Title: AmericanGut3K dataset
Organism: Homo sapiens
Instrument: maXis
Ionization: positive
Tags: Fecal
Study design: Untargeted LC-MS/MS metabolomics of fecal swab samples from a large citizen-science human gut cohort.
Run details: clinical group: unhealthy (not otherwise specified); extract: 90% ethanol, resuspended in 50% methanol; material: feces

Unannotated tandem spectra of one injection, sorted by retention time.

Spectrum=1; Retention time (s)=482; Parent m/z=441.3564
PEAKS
1) 441.352 : 100
2) 438.509 : 23
3) 439.507 : 21
4) 311.291 : 15
5) 423.201 : 12
6) 423.329 : 10
7) 338.339 : 9
8) 144.067 : 9
9) 343.741 : 7
10) 378.214 : 7
11) 381.324 : 7
12) 83.085 : 6
13) 267.049 : 6
14) 299.284 : 6
15) 175.119 : 6
16) 174.962 : 6
17) 91.074 : 5
18) 263.267 : 5

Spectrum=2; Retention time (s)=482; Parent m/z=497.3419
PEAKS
1) 497.340 : 100
2) 495.322 : 31
3) 495.831 : 8
4) 89.060 : 6
5) 431.827 : 5
6) 494.691 : 5
7) 311.292 : 5
8) 312.285 : 5
9) 209.989 : 5
10) 475.758 : 5
11) 117.090 : 5
12) 170.972 : 5
13) 218.971 : 4
14) 317.328 : 4
15) 111.119 : 4
16) 478.385 : 4
17) 494.563 : 4
18) 155.142 : 4

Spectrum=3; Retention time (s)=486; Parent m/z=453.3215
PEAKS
1) 453.318 : 100
2) 107.082 : 7
3) 87.040 : 6
4) 349.048 : 6
5) 209.222 : 5
6) 311.285 : 5
7) 230.017 : 5
8) 177.941 : 4
9) 321.094 : 4
10) 98.988 : 4
11) 197.133 : 4

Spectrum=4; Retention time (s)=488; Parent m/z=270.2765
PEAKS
1) 270.280 : 100
2) 85.098 : 10
3) 252.270 : 7
4) 141.126 : 5
5) 144.126 : 3

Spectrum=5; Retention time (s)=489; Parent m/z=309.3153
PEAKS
1) 309.318 : 100
2) 95.085 : 55
3) 117.073 : 51
4) 270.279 : 40
5) 283.818 : 40
6) 151.144 : 38
7) 271.297 : 29
8) 88.074 : 26
9) 85.100 : 25
10) 109.099 : 22
11) 175.131 : 21

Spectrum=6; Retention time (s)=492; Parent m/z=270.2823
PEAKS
1) 83.083 : 100
2) 85.102 : 96
3) 241.887 : 57
4) 127.075 : 49
5) 139.112 : 38

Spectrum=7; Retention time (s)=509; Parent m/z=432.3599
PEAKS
1) 98.983 : 100
2) 191.104 : 14
3) 213.013 : 10
4) 429.385 : 8
5) 165.089 : 8
6) 214.991 : 7
7) 178.999 : 7
8) 281.104 : 7
9) 194.994 : 6
10) 116.993 : 6
11) 236.073 : 5
12) 128.111 : 5
13) 196.955 : 4
14) 267.184 : 4
15) 430.376 : 4
16) 152.080 : 4
17) 164.989 : 4
18) 282.111 : 4

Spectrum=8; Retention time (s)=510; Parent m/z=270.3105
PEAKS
1) 121.062 : 100
2) 99.117 : 84
3) 184.070 : 52

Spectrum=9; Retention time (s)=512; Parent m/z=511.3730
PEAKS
1) 509.381 : 100
2) 87.042 : 90
3) 175.134 : 88
4) 336.242 : 76
5) 227.206 : 74
6) 509.473 : 70
7) 509.336 : 66
8) 89.051 : 60
9) 508.589 : 60
10) 117.093 : 56
11) 231.159 : 56
12) 233.172 : 56
13) 199.134 : 54
14) 508.335 : 54
15) 97.102 : 50
16) 452.284 : 46
17) 395.867 : 44
18) 287.254 : 42

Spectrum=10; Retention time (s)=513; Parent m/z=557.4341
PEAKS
1) 557.438 : 100
2) 555.387 : 48
3) 117.090 : 9
4) 175.132 : 7
5) 117.055 : 5
6) 86.059 : 5
7) 87.041 : 3
8) 115.113 : 3
9) 554.409 : 3
10) 371.226 : 2
11) 99.078 : 2
12) 124.083 : 2
13) 81.031 : 2
14) 234.177 : 2
15) 177.110 : 2
16) 186.788 : 2
17) 131.102 : 2
18) 399.374 : 2

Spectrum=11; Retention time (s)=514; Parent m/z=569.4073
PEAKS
1) 115.114 : 100
2) 173.149 : 59
3) 175.134 : 37
4) 81.030 : 31
5) 233.175 : 29
6) 566.415 : 26
7) 567.427 : 26
8) 567.490 : 25
9) 174.143 : 24
10) 445.312 : 21
11) 86.060 : 21
12) 231.201 : 21
13) 283.280 : 20
14) 511.403 : 19
15) 117.095 : 18
16) 185.130 : 18
17) 264.908 : 18
18) 259.202 : 18

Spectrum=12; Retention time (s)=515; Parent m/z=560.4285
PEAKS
1) 557.441 : 100
2) 117.090 : 42
3) 175.133 : 34
4) 558.442 : 23
5) 115.110 : 19
6) 101.094 : 18
7) 233.176 : 13
8) 173.155 : 12
9) 86.058 : 10
10) 204.156 : 9
11) 311.298 : 6
12) 291.217 : 5
13) 360.293 : 5
14) 180.227 : 5
15) 557.836 : 5
16) 87.047 : 5
17) 220.148 : 5
18) 425.307 : 5

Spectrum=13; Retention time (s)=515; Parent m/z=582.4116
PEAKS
1) 582.405 : 100
2) 311.294 : 24
3) 579.486 : 18
4) 580.505 : 14
5) 87.042 : 12
6) 117.091 : 12
7) 558.002 : 12
8) 232.167 : 10
9) 580.469 : 10
10) 81.035 : 10
11) 288.937 : 10
12) 580.425 : 9
13) 400.404 : 9
14) 405.375 : 9
15) 288.986 : 9
16) 228.203 : 9
17) 307.269 : 9
18) 186.120 : 8

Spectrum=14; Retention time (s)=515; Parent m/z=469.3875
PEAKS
1) 469.387 : 100
2) 467.338 : 29
3) 466.529 : 28
4) 467.535 : 14
5) 466.491 : 7
6) 467.260 : 6
7) 467.206 : 5
8) 466.734 : 5
9) 407.207 : 5
10) 229.860 : 4
11) 126.090 : 4
12) 387.066 : 4
13) 126.020 : 3
14) 147.114 : 3
15) 262.121 : 3
16) 409.324 : 3
17) 451.466 : 3
18) 231.209 : 3

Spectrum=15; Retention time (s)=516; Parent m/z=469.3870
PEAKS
1) 469.386 : 100
2) 466.540 : 35
3) 467.536 : 19
4) 467.340 : 18
5) 267.139 : 6
6) 466.437 : 5
7) 467.787 : 4
8) 299.257 : 4
9) 297.084 : 4
10) 388.052 : 4
11) 250.254 : 3
12) 137.063 : 3
13) 467.467 : 3
14) 466.494 : 3
15) 281.258 : 3
16) 466.411 : 3
17) 206.198 : 3
18) 401.005 : 3

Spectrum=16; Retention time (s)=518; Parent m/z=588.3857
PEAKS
1) 227.199 : 100
2) 588.380 : 64
3) 586.053 : 51
4) 117.090 : 24
5) 558.016 : 22
6) 585.436 : 21
7) 310.312 : 19
8) 199.168 : 15
9) 81.029 : 14
10) 108.090 : 13
11) 586.427 : 12
12) 421.224 : 11
13) 119.089 : 11
14) 159.129 : 11
15) 349.275 : 11
16) 485.297 : 11
17) 585.910 : 11
18) 336.952 : 10

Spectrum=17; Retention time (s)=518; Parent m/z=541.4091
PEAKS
1) 541.407 : 100
2) 282.280 : 16
3) 256.265 : 11
4) 501.258 : 11
5) 538.544 : 10
6) 184.074 : 10
7) 311.309 : 9
8) 357.211 : 9
9) 108.088 : 9
10) 87.044 : 9
11) 145.087 : 9
12) 419.207 : 9
13) 539.481 : 8
14) 260.153 : 8
15) 88.047 : 8
16) 275.117 : 8
17) 281.300 : 8
18) 300.078 : 8

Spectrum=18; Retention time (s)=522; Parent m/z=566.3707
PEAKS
1) 566.373 : 100
2) 227.200 : 74
3) 282.278 : 50
4) 310.310 : 27
5) 311.315 : 21
6) 118.093 : 17
7) 309.322 : 17
8) 200.184 : 13
9) 329.339 : 12
10) 312.317 : 12
11) 233.172 : 11
12) 212.131 : 10
13) 327.336 : 10
14) 445.234 : 10
15) 87.044 : 10
16) 151.100 : 10
17) 253.183 : 10
18) 218.174 : 9

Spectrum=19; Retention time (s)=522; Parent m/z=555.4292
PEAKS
1) 555.426 : 100
2) 227.200 : 29
3) 124.082 : 7
4) 203.131 : 6
5) 157.103 : 5
6) 95.088 : 5
7) 195.139 : 5
8) 469.484 : 5
9) 536.508 : 5
10) 363.220 : 5
11) 387.243 : 4
12) 553.540 : 4
13) 110.030 : 4
14) 139.973 : 4
15) 169.104 : 4
16) 243.120 : 4
17) 158.110 : 3
18) 535.394 : 3

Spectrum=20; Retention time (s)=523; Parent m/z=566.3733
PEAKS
1) 566.376 : 100
2) 227.199 : 56
3) 282.279 : 31
4) 311.317 : 30
5) 117.090 : 21
6) 299.319 : 19
7) 309.326 : 19
8) 564.398 : 16
9) 327.336 : 15
10) 563.889 : 15
11) 312.302 : 13
12) 301.200 : 11
13) 175.135 : 11
14) 310.306 : 10
15) 101.096 : 10
16) 224.164 : 9
17) 563.396 : 9
18) 118.055 : 9

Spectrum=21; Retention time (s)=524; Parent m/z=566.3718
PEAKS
1) 566.375 : 100
2) 282.278 : 51
3) 310.308 : 34
4) 117.092 : 20
5) 299.313 : 18
6) 516.855 : 17
7) 227.202 : 13
8) 367.190 : 12
9) 197.112 : 11
10) 563.373 : 11
11) 175.130 : 11
12) 111.049 : 11
13) 249.158 : 11
14) 311.316 : 11
15) 549.125 : 10
16) 345.723 : 10
17) 81.072 : 9
18) 283.262 : 9

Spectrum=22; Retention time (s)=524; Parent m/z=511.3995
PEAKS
1) 511.401 : 100
2) 508.536 : 18
3) 509.549 : 18
4) 359.239 : 8
5) 117.089 : 7
6) 113.130 : 6
7) 89.062 : 5
8) 133.087 : 5
9) 208.131 : 5
10) 341.323 : 5
11) 508.328 : 5
12) 142.027 : 5
13) 270.197 : 5
14) 440.089 : 5
15) 87.046 : 4
16) 257.252 : 4
17) 249.134 : 4
18) 254.247 : 4

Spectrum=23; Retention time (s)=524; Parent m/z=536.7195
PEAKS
1) 282.279 : 100
2) 117.090 : 38
3) 339.325 : 22
4) 299.309 : 13
5) 355.070 : 13
6) 233.175 : 13
7) 81.031 : 10
8) 283.281 : 10
9) 221.140 : 10
10) 89.061 : 9
11) 175.132 : 9
12) 186.122 : 8
13) 327.213 : 8
14) 340.326 : 8
15) 157.099 : 8
16) 534.468 : 7
17) 81.073 : 7
18) 204.157 : 7

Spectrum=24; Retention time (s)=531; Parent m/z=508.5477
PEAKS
1) 227.203 : 100
2) 134.054 : 78
3) 99.041 : 65
4) 98.981 : 63
5) 126.025 : 61
6) 227.179 : 52
7) 365.191 : 52
8) 101.059 : 50
9) 159.084 : 48
10) 465.380 : 48
11) 169.107 : 46
12) 449.467 : 46
13) 225.182 : 44
14) 506.314 : 41
15) 158.124 : 39
16) 200.173 : 33
17) 211.043 : 33
18) 493.357 : 33

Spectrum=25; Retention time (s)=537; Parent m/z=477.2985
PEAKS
1) 98.984 : 100
2) 435.356 : 18
3) 475.282 : 14
4) 365.160 : 12
5) 420.273 : 10
6) 111.119 : 9
7) 267.168 : 8
8) 474.286 : 8
9) 81.067 : 8
10) 116.996 : 7
11) 310.111 : 7
12) 167.070 : 7
13) 309.277 : 7
14) 137.132 : 7
15) 275.183 : 7
16) 357.345 : 7
17) 155.015 : 6
18) 118.996 : 6

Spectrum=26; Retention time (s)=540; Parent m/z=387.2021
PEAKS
1) 387.201 : 100
2) 385.205 : 11
3) 341.191 : 10
4) 385.254 : 8
5) 371.225 : 7
6) 208.059 : 6
7) 385.340 : 6
8) 129.057 : 6
9) 80.947 : 6
10) 174.991 : 5
11) 240.233 : 5
12) 385.288 : 4
13) 342.188 : 4
14) 338.343 : 4

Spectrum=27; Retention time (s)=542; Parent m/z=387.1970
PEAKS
1) 387.197 : 100
2) 385.253 : 22
3) 385.214 : 20
4) 339.348 : 16
5) 341.195 : 14
6) 201.069 : 10
7) 165.158 : 9
8) 210.163 : 8
9) 125.122 : 8
10) 327.269 : 8
11) 213.049 : 7
12) 91.057 : 7
13) 368.304 : 7
14) 385.290 : 6
15) 227.224 : 6
16) 367.097 : 6
17) 167.135 : 5

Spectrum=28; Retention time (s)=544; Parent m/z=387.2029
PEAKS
1) 387.202 : 100
2) 385.258 : 28
3) 149.132 : 9
4) 341.086 : 9
5) 252.239 : 9
6) 309.016 : 8
7) 97.063 : 7
8) 329.154 : 7
9) 223.032 : 7
10) 151.074 : 6
11) 107.875 : 6
12) 167.053 : 6
13) 343.184 : 6
14) 304.265 : 5
15) 322.295 : 5

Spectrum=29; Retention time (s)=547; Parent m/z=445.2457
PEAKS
1) 443.299 : 100
2) 443.334 : 50
3) 443.369 : 24
4) 133.088 : 22
5) 203.169 : 19
6) 172.801 : 19
7) 139.074 : 18
8) 188.815 : 17
9) 273.986 : 16
10) 224.069 : 14
11) 276.822 : 14
12) 147.111 : 14
13) 307.291 : 14
14) 353.237 : 14
15) 399.238 : 12
16) 430.059 : 11
17) 209.192 : 11
18) 347.168 : 11

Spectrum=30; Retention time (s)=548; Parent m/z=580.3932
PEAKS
1) 580.390 : 100
2) 117.092 : 40
3) 282.286 : 36
4) 186.124 : 25
5) 215.149 : 20
6) 302.208 : 16
7) 175.135 : 16
8) 233.176 : 16
9) 310.305 : 15
10) 273.189 : 14
11) 296.255 : 13
12) 89.059 : 12
13) 324.282 : 11
14) 281.179 : 10
15) 75.043 : 10
16) 331.221 : 10
17) 429.280 : 9
18) 313.346 : 9

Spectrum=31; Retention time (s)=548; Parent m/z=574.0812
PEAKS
1) 117.090 : 100
2) 233.176 : 39
3) 175.132 : 32
4) 291.213 : 24
5) 227.198 : 18
6) 215.143 : 16
7) 200.121 : 15
8) 115.075 : 14
9) 389.249 : 14
10) 241.170 : 13
11) 135.099 : 12
12) 87.041 : 12
13) 81.028 : 11
14) 186.137 : 11
15) 242.280 : 11
16) 242.020 : 11
17) 571.417 : 10
18) 101.062 : 9

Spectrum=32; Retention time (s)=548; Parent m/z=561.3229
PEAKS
1) 282.280 : 100
2) 310.311 : 78
3) 299.304 : 18
4) 559.385 : 17
5) 561.326 : 14
6) 327.335 : 9
7) 309.325 : 7
8) 281.294 : 7
9) 311.314 : 6
10) 87.044 : 4
11) 125.092 : 4
12) 124.086 : 4
13) 503.321 : 3
14) 283.280 : 3
15) 558.364 : 3
16) 258.807 : 3
17) 411.275 : 2
18) 469.329 : 2

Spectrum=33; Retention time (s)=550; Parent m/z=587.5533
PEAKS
1) 587.548 : 100
2) 586.051 : 32
3) 558.022 : 14
4) 531.245 : 7
5) 175.132 : 5
6) 87.046 : 5
7) 186.971 : 4
8) 233.173 : 4
9) 432.008 : 4
10) 99.081 : 3
11) 166.127 : 3
12) 265.930 : 3
13) 567.442 : 3
14) 103.075 : 3
15) 247.824 : 3
16) 302.696 : 3
17) 373.964 : 3
18) 146.109 : 3

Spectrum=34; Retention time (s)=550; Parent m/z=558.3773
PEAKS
1) 558.377 : 100
2) 255.237 : 65
3) 124.086 : 57
4) 125.090 : 54
5) 87.040 : 53
6) 147.114 : 44
7) 554.863 : 37
8) 556.365 : 32
9) 227.194 : 30
10) 145.077 : 28
11) 503.307 : 25
12) 556.448 : 25
13) 357.360 : 25
14) 172.141 : 22
15) 200.177 : 22
16) 125.073 : 22
17) 211.202 : 22
18) 515.336 : 22

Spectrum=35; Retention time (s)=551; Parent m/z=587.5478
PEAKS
1) 587.550 : 100
2) 586.046 : 31
3) 558.016 : 9
4) 233.175 : 7
5) 117.094 : 6
6) 245.941 : 6
7) 81.029 : 5
8) 175.136 : 5
9) 87.042 : 5
10) 190.901 : 5
11) 416.975 : 4
12) 585.423 : 4
13) 246.914 : 4
14) 549.476 : 4
15) 183.110 : 4
16) 564.681 : 4
17) 238.984 : 3
18) 211.143 : 3

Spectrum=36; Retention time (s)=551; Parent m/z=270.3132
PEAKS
1) 270.315 : 100
2) 85.099 : 11
3) 171.120 : 11
4) 148.118 : 8
5) 202.872 : 8
6) 250.118 : 6
7) 268.160 : 6

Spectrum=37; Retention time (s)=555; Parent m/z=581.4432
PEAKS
1) 581.438 : 100
2) 579.546 : 8
3) 117.092 : 7
4) 282.279 : 7
5) 324.290 : 5
6) 558.021 : 4
7) 579.411 : 4
8) 101.063 : 3
9) 579.246 : 3
10) 313.290 : 3
11) 462.415 : 3
12) 561.531 : 3
13) 115.073 : 3
14) 215.144 : 3
15) 287.190 : 3
16) 87.046 : 2
17) 418.659 : 2
18) 175.132 : 2

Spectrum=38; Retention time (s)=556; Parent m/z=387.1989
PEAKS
1) 387.200 : 100
2) 385.260 : 51
3) 385.310 : 20
4) 371.223 : 14
5) 339.344 : 13
6) 150.029 : 11
7) 374.350 : 10
8) 102.105 : 9
9) 304.196 : 8
10) 384.333 : 8
11) 342.201 : 7
12) 295.197 : 6
13) 341.189 : 6
14) 385.222 : 5

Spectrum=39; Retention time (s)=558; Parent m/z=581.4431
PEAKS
1) 581.440 : 100
2) 579.558 : 16
3) 558.019 : 12
4) 81.032 : 9
5) 255.235 : 9
6) 117.094 : 8
7) 578.361 : 7
8) 310.311 : 6
9) 563.553 : 6
10) 244.215 : 6
11) 535.520 : 5
12) 258.166 : 5
13) 185.125 : 5
14) 510.224 : 5
15) 314.284 : 5
16) 578.280 : 5
17) 300.271 : 5
18) 393.994 : 5

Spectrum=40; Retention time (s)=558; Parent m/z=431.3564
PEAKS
1) 98.983 : 100
2) 167.074 : 14
3) 429.374 : 12
4) 165.090 : 11
5) 116.997 : 10
6) 429.336 : 9
7) 168.076 : 8
8) 193.079 : 7
9) 416.350 : 6
10) 169.134 : 6
11) 318.027 : 6
12) 181.089 : 6
13) 202.097 : 6
14) 163.076 : 5
15) 177.084 : 5
16) 138.060 : 5
17) 165.051 : 5
18) 233.147 : 5

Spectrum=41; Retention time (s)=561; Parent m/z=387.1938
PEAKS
1) 341.198 : 100
2) 225.039 : 55
3) 209.007 : 52
4) 240.233 : 44
5) 385.315 : 39
6) 186.143 : 37
7) 326.049 : 32
8) 299.076 : 29
9) 342.197 : 29
10) 384.341 : 29
11) 138.091 : 26
12) 385.257 : 22
13) 339.162 : 21

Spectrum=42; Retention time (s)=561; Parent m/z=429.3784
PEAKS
1) 427.302 : 100
2) 429.374 : 51
3) 167.072 : 32
4) 165.057 : 24
5) 247.171 : 23
6) 165.091 : 22
7) 175.112 : 21
8) 98.987 : 15
9) 166.091 : 15
10) 135.084 : 14
11) 179.103 : 14
12) 172.099 : 10
13) 304.233 : 10
14) 347.263 : 10
15) 176.117 : 9
16) 149.064 : 9
17) 177.089 : 9
18) 384.069 : 9

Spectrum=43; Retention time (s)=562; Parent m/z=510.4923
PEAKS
1) 508.542 : 100
2) 492.484 : 32
3) 236.233 : 15
4) 254.247 : 15
5) 265.277 : 14
6) 508.360 : 12
7) 256.271 : 10
8) 173.101 : 9
9) 89.058 : 9
10) 282.279 : 9
11) 285.270 : 8
12) 474.464 : 7
13) 493.473 : 7
14) 176.961 : 7
15) 224.234 : 7
16) 428.335 : 7
17) 99.107 : 7
18) 238.254 : 7

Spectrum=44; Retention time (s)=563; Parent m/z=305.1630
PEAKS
1) 230.121 : 100
2) 266.164 : 89
3) 121.029 : 75
4) 303.307 : 75
5) 132.082 : 58
6) 251.014 : 58
7) 275.107 : 58
8) 107.087 : 56

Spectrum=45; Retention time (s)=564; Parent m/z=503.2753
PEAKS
1) 503.282 : 100
2) 457.274 : 19
3) 101.060 : 10
4) 117.091 : 10
5) 501.339 : 10
6) 111.076 : 10
7) 341.208 : 10
8) 233.176 : 9
9) 315.849 : 9
10) 184.016 : 8
11) 255.229 : 7
12) 292.215 : 7
13) 324.228 : 7
14) 87.038 : 7
15) 233.135 : 7
16) 263.201 : 7
17) 291.214 : 7
18) 98.988 : 6

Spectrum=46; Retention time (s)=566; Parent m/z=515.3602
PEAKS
1) 515.355 : 100
2) 218.157 : 15
3) 150.054 : 14
4) 256.272 : 14
5) 98.982 : 12
6) 133.089 : 12
7) 116.993 : 10
8) 512.523 : 10
9) 283.263 : 9
10) 482.349 : 9
11) 513.338 : 9
12) 513.390 : 9
13) 165.047 : 8
14) 173.127 : 8
15) 479.333 : 7
16) 513.623 : 7
17) 386.313 : 6
18) 386.377 : 5

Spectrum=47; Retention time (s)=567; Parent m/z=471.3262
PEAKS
1) 471.330 : 100
2) 177.120 : 16
3) 469.321 : 16
4) 419.231 : 11
5) 240.158 : 10
6) 167.065 : 9
7) 468.461 : 9
8) 469.207 : 9
9) 463.814 : 8
10) 468.548 : 8
11) 272.959 : 7
12) 86.101 : 7
13) 369.207 : 7
14) 467.531 : 7
15) 291.213 : 6
16) 353.208 : 6
17) 422.437 : 6
18) 469.486 : 6

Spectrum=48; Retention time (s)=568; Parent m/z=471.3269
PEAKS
1) 471.329 : 100
2) 468.543 : 11
3) 469.366 : 9
4) 300.930 : 8
5) 127.145 : 6
6) 203.093 : 6
7) 246.187 : 6
8) 139.072 : 6
9) 175.129 : 5
10) 427.358 : 5
11) 413.266 : 4
12) 468.361 : 4
13) 133.086 : 4
14) 155.017 : 4

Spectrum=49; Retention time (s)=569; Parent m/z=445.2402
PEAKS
1) 445.241 : 100
2) 443.301 : 55
3) 443.329 : 52
4) 399.256 : 10
5) 387.360 : 9
6) 357.167 : 8
7) 222.117 : 8
8) 140.045 : 7
9) 107.088 : 7
10) 167.057 : 7
11) 296.336 : 7
12) 149.040 : 7
13) 276.972 : 7
14) 385.331 : 7
15) 279.132 : 6
16) 168.065 : 6
17) 204.179 : 6
18) 250.082 : 5

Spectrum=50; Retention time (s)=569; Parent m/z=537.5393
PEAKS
1) 282.280 : 100
2) 537.532 : 83
3) 283.281 : 28
4) 518.497 : 22
5) 87.044 : 19
6) 262.249 : 15
7) 225.054 : 13
8) 519.030 : 11
9) 285.295 : 11
10) 299.305 : 10
11) 185.135 : 10
12) 198.911 : 10
13) 281.290 : 10
14) 519.493 : 10
15) 535.309 : 10
16) 255.223 : 9
17) 195.002 : 9
18) 371.108 : 8

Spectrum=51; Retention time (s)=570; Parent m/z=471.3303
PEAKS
1) 471.331 : 100
2) 231.201 : 11
3) 341.023 : 10
4) 283.337 : 10
5) 302.168 : 9
6) 203.127 : 7
7) 241.108 : 7
8) 104.992 : 7
9) 353.281 : 7
10) 128.065 : 6
11) 184.879 : 6
12) 347.343 : 5
13) 469.125 : 5

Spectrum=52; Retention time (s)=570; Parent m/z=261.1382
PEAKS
1) 179.108 : 100
2) 246.049 : 94
3) 198.172 : 73
4) 219.093 : 58

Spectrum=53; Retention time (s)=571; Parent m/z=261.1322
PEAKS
1) 261.130 : 100
2) 175.065 : 8
3) 234.073 : 5
4) 240.114 : 4

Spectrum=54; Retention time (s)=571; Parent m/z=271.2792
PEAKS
1) 151.116 : 100
2) 230.247 : 90
3) 138.058 : 77
4) 253.199 : 72
5) 190.136 : 62
6) 227.257 : 59
7) 269.286 : 49

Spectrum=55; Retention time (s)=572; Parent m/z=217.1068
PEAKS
1) 217.106 : 100
2) 166.875 : 12
3) 188.084 : 6

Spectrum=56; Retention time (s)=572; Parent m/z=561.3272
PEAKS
1) 559.383 : 100
2) 561.323 : 87
3) 282.281 : 70
4) 310.313 : 40
5) 124.084 : 25
6) 544.514 : 19
7) 264.267 : 16
8) 309.329 : 14
9) 559.512 : 13
10) 311.312 : 11
11) 545.513 : 11
12) 281.293 : 9
13) 327.335 : 9
14) 559.465 : 8
15) 125.090 : 8
16) 282.248 : 7
17) 87.038 : 6
18) 242.210 : 6

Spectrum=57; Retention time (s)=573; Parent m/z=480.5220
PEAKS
1) 480.516 : 100
2) 256.258 : 13
3) 199.169 : 12
4) 435.333 : 11
5) 200.176 : 10
6) 98.980 : 9
7) 242.281 : 7
8) 282.290 : 7
9) 284.182 : 7
10) 270.994 : 7
11) 465.366 : 7
12) 115.154 : 6
13) 87.044 : 6
14) 399.261 : 6
15) 417.302 : 6
16) 478.272 : 6
17) 257.266 : 6
18) 310.965 : 6

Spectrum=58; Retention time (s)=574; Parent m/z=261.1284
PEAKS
1) 261.129 : 100
2) 180.088 : 9
3) 235.089 : 5

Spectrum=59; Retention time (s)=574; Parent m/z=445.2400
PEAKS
1) 445.242 : 100
2) 443.333 : 29
3) 399.232 : 12
4) 442.172 : 9
5) 203.184 : 8
6) 92.060 : 7
7) 427.072 : 6
8) 429.085 : 6
9) 427.353 : 5
10) 219.133 : 5
11) 274.928 : 5
12) 330.054 : 5
13) 443.237 : 4
14) 353.228 : 4
15) 199.072 : 4
16) 130.889 : 4
17) 443.201 : 4

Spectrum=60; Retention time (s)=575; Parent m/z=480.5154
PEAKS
1) 480.517 : 100
2) 98.985 : 20
3) 280.152 : 8
4) 243.249 : 7
5) 379.098 : 7
6) 111.007 : 7
7) 175.120 : 6
8) 285.300 : 6
9) 227.206 : 5
10) 263.145 : 5
11) 476.434 : 5
12) 329.182 : 5
13) 228.230 : 5
14) 464.536 : 5
15) 299.200 : 4
16) 435.358 : 4
17) 316.225 : 4
18) 135.106 : 4
